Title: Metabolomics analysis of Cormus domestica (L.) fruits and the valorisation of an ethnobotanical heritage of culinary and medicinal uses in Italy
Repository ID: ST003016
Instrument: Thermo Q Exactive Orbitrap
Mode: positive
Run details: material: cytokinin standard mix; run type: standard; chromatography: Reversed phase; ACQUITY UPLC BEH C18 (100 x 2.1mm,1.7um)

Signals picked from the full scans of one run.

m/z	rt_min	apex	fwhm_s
245.175	8.44	5.0e5	3
257.151	8.45	3.6e5	6
177.981	8.46	2.0e6	272
209.154	8.46	1.1e6	4
153.127	8.46	7.7e5	4
227.164	8.46	2.3e6	3
115.039	8.46	4.1e5	4
149.018	8.46	3.3e5	6
149.132	8.46	3.1e5	7
500.379	8.46	2.9e5	5
244.191	8.47	2.9e5	3
343.209	8.47	1.4e6	3
310.199	8.47	3.2e5	3
249.110	8.48	1.2e6	3
276.049	8.48	3.3e5	3
505.334	8.48	7.3e5	5
257.114	8.49	3.0e5	3
243.195	8.49	3.0e5	5
317.172	8.50	2.7e6	3
277.180	8.50	1.4e6	3
223.167	8.50	3.8e5	4
275.123	8.50	3.2e5	3
279.099	8.51	3.9e5	3
195.102	8.51	1.7e6	3
231.159	8.51	7.5e5	3
219.135	8.51	3.6e5	4
197.154	8.52	6.2e5	4
226.180	8.53	2.7e5	2
269.172	8.53	6.8e5	5
248.162	8.54	3.2e5	2
306.264	8.55	1.4e6	3
311.219	8.55	9.9e5	3
259.167	8.55	6.1e5	11
231.135	8.55	3.9e5	3
145.122	8.55	3.2e5	3
227.161	8.55	1.0e6	3
383.200	8.56	8.8e5	3
105.033	8.57	2.6e6	3
167.070	8.57	1.3e6	4
263.162	8.57	1.0e6	4
116.990	8.58	3.0e5	11
333.167	8.59	4.2e5	3
259.130	8.60	6.5e5	3
319.175	8.61	1.0e6	3
143.034	8.61	5.0e5	15
186.185	8.61	4.0e5	3
336.202	8.61	3.1e5	3
149.007	8.61	2.9e5	20
258.279	8.62	9.0e5	3
275.162	8.62	1.7e6	4
308.185	8.62	1.2e6	3
253.180	8.62	1.1e6	4
330.167	8.63	9.6e5	3
337.104	8.63	8.3e5	3
207.174	8.63	2.8e5	16
143.035	8.63	4.3e5	4
130.963	8.64	3.7e5	424
231.159	8.64	2.3e6	3
247.167	8.64	8.1e5	3
248.185	8.64	4.0e5	3
299.183	8.65	6.4e5	4
237.184	8.65	4.3e5	28
129.127	8.66	2.3e6	3
311.183	8.66	5.8e5	3
255.135	8.66	8.1e5	3
307.150	8.66	3.7e5	4
241.106	8.66	3.5e5	4
217.180	8.67	8.8e5	4
301.132	8.67	6.0e5	4
200.172	8.67	5.0e5	3
327.216	8.67	3.6e5	2
349.198	8.68	1.0e6	3
319.151	8.68	7.7e5	3
288.990	8.68	4.4e5	312
184.977	8.68	4.1e5	163
274.274	8.68	4.0e5	3
267.157	8.68	8.9e5	3
242.284	8.68	7.9e5	4
165.988	8.68	4.2e5	128
145.049	8.69	2.2e6	26
115.039	8.69	3.9e5	3
127.075	8.69	3.1e5	20
251.198	8.70	8.3e5	4
192.980	8.70	3.3e5	183
281.151	8.70	4.4e5	3
434.247	8.71	3.1e5	3
251.162	8.71	7.3e5	11
229.180	8.71	3.2e5	10
172.169	8.72	1.1e6	3
194.151	8.72	3.7e5	4
362.326	8.72	3.2e5	3
305.172	8.72	5.4e5	3
149.018	8.72	4.0e5	23
406.352	8.72	2.8e5	5
149.023	8.73	5.5e5	22
273.110	8.73	1.0e6	3
177.055	8.73	2.8e5	4
143.034	8.74	4.8e5	8
115.039	8.74	4.3e5	5
228.196	8.74	3.6e5	3
